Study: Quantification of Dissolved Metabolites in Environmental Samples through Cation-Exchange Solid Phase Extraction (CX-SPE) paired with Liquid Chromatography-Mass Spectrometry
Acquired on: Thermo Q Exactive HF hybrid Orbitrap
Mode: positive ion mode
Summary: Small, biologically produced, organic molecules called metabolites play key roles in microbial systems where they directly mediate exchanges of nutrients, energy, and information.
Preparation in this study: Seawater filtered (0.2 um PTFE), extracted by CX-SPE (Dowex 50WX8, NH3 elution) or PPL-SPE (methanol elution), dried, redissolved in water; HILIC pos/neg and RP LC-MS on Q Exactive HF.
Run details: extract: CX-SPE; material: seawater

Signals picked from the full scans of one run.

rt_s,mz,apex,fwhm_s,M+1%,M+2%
1015,450.341,1.4e4,44,-,-
1018,268.250,1.5e4,202,-,-
1018,401.207,1.4e4,96,-,-
1019,166.975,3.9e4,389,-,-
1020,105.045,4.5e4,16,-,-
1023,116.028,1.3e4,75,-,-
1024,442.860,2.4e4,247,-,-
1024,482.837,1.6e4,123,-,-
1025,326.882,1.4e4,64,-,-
1028,244.933,4.1e4,169,-,-
1028,304.900,3.2e4,150,-,-
1029,400.888,7.7e4,221,-,-
1029,105.045,4.3e4,4,-,-
1029,396.917,3.7e4,158,21,-
1029,266.915,3.7e4,144,-,-
1029,474.894,1.5e4,151,-,-
1029,232.998,1.4e4,32,-,-
1029,353.936,1.4e4,29,-,-
1030,382.877,3.9e4,167,-,-
1030,344.892,3.2e4,202,-,-
1030,404.859,1.9e4,98,-,-
1031,254.980,1.5e4,34,-,-
1033,342.900,1.5e4,161,-,-
1039,322.910,5.8e4,169,-,-
1041,105.045,3.9e4,4,-,-
1042,366.874,1.9e4,183,-,-
1043,399.891,2.3e4,93,-,-
1043,401.887,2.0e4,89,-,-
1045,105.045,3.4e4,5,-,-
1045,144.934,1.6e4,46,-,-
1047,118.117,1.3e4,171,-,-
1048,102.075,1.3e4,92,-,-
1053,115.964,2.0e4,33,-,-
1053,158.986,1.8e4,9,-,-
1054,444.852,1.4e4,93,-,-
1054,421.874,1.4e4,140,-,-
1055,243.937,1.4e4,27,-,-
1062,105.045,3.9e4,8,-,-
1063,321.914,1.5e4,196,-,-
1065,105.045,3.8e4,10,-,-
1065,300.928,1.5e4,116,-,-
1067,391.961,1.8e4,133,-,-
1068,167.093,1.3e4,18,-,-
1071,106.066,1.8e4,25,-,-
1071,134.097,1.7e4,21,-,-
1072,112.062,7.1e4,15,-,-
1072,96.056,6.1e4,13,-,-
1072,120.056,3.9e4,20,-,-
1072,107.061,3.0e4,14,-,-
1072,70.041,2.2e4,25,-,-
1072,97.051,1.9e4,19,-,-
1072,84.081,1.5e4,29,-,-
1073,227.198,1.4e4,23,-,-
1074,85.051,1.5e4,33,-,-
1075,108.045,1.6e4,117,-,-
1075,140.143,1.4e4,43,-,-
1076,304.175,1.4e4,59,-,-
1076,89.060,1.3e4,167,-,-
1079,506.852,1.7e4,68,-,-
1084,105.045,3.6e4,16,-,-
1087,150.091,1.4e4,311,-,-
1088,61.062,4.9e4,655,-,-
1088,158.986,1.5e4,6,-,-
1089,175.098,1.4e4,8,-,-
1091,174.113,1.3e4,20,-,-
1092,444.852,1.6e4,57,-,-
1097,158.986,1.5e4,14,-,-
1098,135.067,1.4e4,43,-,-
1099,105.045,3.6e4,4,-,-
1100,536.166,1.4e4,26,-,-
1106,105.045,3.6e4,6,-,-
1113,147.055,1.3e4,145,-,-
1113,105.045,3.6e4,15,-,-
1118,70.041,1.5e4,36,-,-
1118,97.051,1.4e4,21,-,-
1119,126.078,2.1e4,112,-,-
1122,139.095,1.3e4,31,-,-
1126,167.093,1.3e4,35,-,-
1127,216.096,2.4e4,14,-,-
1127,179.064,1.3e4,57,-,-
1130,105.045,3.5e4,76,-,-
1131,158.986,1.5e4,80,-,-
1140,721.507,1.5e4,14,-,-
1140,198.124,1.3e4,33,-,-
1140,90.055,1.3e4,23,-,-
1145,520.837,1.3e4,26,-,-
1157,397.398,1.5e4,13,-,-
1158,398.841,1.3e4,27,-,-
1162,97.051,1.4e4,19,-,-
1163,154.990,2.1e4,5,-,-
1163,85.051,1.4e4,14,-,-
1165,362.023,3.2e4,227,-,-
1165,536.165,1.4e4,77,-,-
1165,139.095,1.4e4,45,-,-
1166,353.936,1.6e4,230,-,-
1169,227.200,1.7e4,82,-,-
1170,141.102,1.6e4,69,-,-
1176,164.067,1.6e4,218,-,-
1177,140.959,3.7e4,387,-,-
1179,294.874,1.7e4,21,-,-
1179,89.060,1.4e4,121,-,-
1180,278.903,3.4e4,375,-,-
1181,142.996,1.4e4,86,-,-
1186,252.025,2.7e4,233,-,-
1187,206.909,1.4e4,16,-,-
1188,152.047,1.5e4,349,-,-
1189,175.119,2.1e4,37,-,-
1191,212.033,6.0e4,387,-,-
1191,506.852,1.6e4,42,-,-
1192,218.936,2.8e4,384,-,-
1193,256.059,3.1e4,385,-,-
1194,326.851,2.0e4,118,-,-
1195,273.146,1.5e4,230,-,-
1195,70.041,1.4e4,25,-,-
1199,226.122,1.3e4,7,-,-
1203,262.872,2.0e4,136,-,-
1204,230.065,1.4e4,10,-,-
1206,105.045,3.1e4,12,-,-
1206,304.860,1.7e4,132,-,-
1212,140.021,1.5e4,197,-,-
1214,296.053,3.7e4,376,-,-
1214,285.229,1.8e4,232,-,-
1221,227.212,1.5e4,15,-,-
1221,113.046,1.4e4,28,-,-
1221,304.175,1.3e4,87,-,-
1223,105.045,2.9e4,80,-,-
1227,346.844,2.0e4,108,-,-
1228,376.849,3.2e4,148,-,-
1228,274.936,1.4e4,201,-,-
1229,130.958,2.2e4,193,-,-
1229,197.017,2.1e4,128,-,-
1229,188.128,1.6e4,19,-,-
1229,536.165,1.3e4,84,-,-
1231,102.034,1.8e4,251,-,-
1232,227.201,1.9e4,63,-,-
1233,322.867,1.4e4,156,-,-
1236,292.876,4.4e4,188,-,-
1236,202.180,2.0e4,492,-,-
1237,184.920,3.0e4,191,-,-
1237,438.845,1.4e4,33,-,-
1238,164.930,3.2e4,199,-,-
1241,230.140,1.4e4,48,-,-
1245,300.885,3.0e4,168,-,-
1245,227.212,1.4e4,13,-,-
1246,548.865,1.5e4,63,-,-
1246,206.909,1.4e4,56,-,-
1248,139.123,5.8e4,137,-,-
1248,142.098,1.4e4,149,-,-
1248,191.018,1.4e4,40,-,-
1250,82.945,2.1e4,265,-,-
1252,270.909,1.6e4,48,-,-
1253,142.948,2.3e4,189,-,-
1253,120.941,1.6e4,232,-,-
1253,210.930,1.5e4,72,-,-
1255,207.018,2.9e4,47,-,-
1256,164.971,1.7e4,49,-,-
1257,193.002,3.7e4,42,-,-
1257,178.986,3.1e4,46,-,-
1257,180.982,1.5e4,33,-,-
1257,334.865,1.3e4,32,-,-
1257,252.928,1.3e4,82,-,-
1258,180.044,8.3e4,294,-,-
1258,230.916,4.4e4,47,-,-
1258,115.123,3.4e4,83,-,-
1258,208.934,3.1e4,43,-,-
1258,286.859,2.4e4,138,-,-
1260,140.986,1.4e4,48,-,-
1261,139.988,4.3e4,73,-,-
1261,186.953,2.0e4,45,-,-
1262,115.964,2.0e4,45,-,-
1262,232.912,1.8e4,39,-,-
1263,198.001,2.7e4,146,-,-
1264,402.016,1.9e4,141,-,-
1265,200.968,1.6e4,81,-,-
1266,141.983,1.8e4,55,-,-
1266,222.950,1.5e4,75,-,-
1267,214.984,2.0e4,55,-,-
1269,223.977,1.5e4,33,-,-
1271,123.041,2.7e4,327,-,-
1273,121.966,2.4e4,143,-,-
1273,398.841,1.7e4,110,-,-
1273,239.923,1.6e4,155,-,-
1273,242.914,1.4e4,40,-,-
1276,161.050,4.5e4,136,-,-
1276,143.154,1.9e4,81,-,-
1276,375.937,1.5e4,54,-,-
1278,238.889,2.2e4,124,-,-
1278,464.883,1.9e4,80,-,-
1279,145.076,7.8e4,310,-,-
1280,116.002,2.9e4,153,-,-
1281,332.869,2.4e4,93,-,-
1282,424.864,2.2e4,92,-,-
1282,374.857,1.9e4,66,-,-
1283,162.929,6.1e4,178,-,-
1283,268.893,5.3e4,136,-,-
1283,296.918,4.8e4,213,-,-
1283,186.912,4.3e4,156,-,-
1283,380.875,3.6e4,136,-,-
1283,203.956,3.4e4,133,-,-
1283,120.024,3.3e4,68,-,-
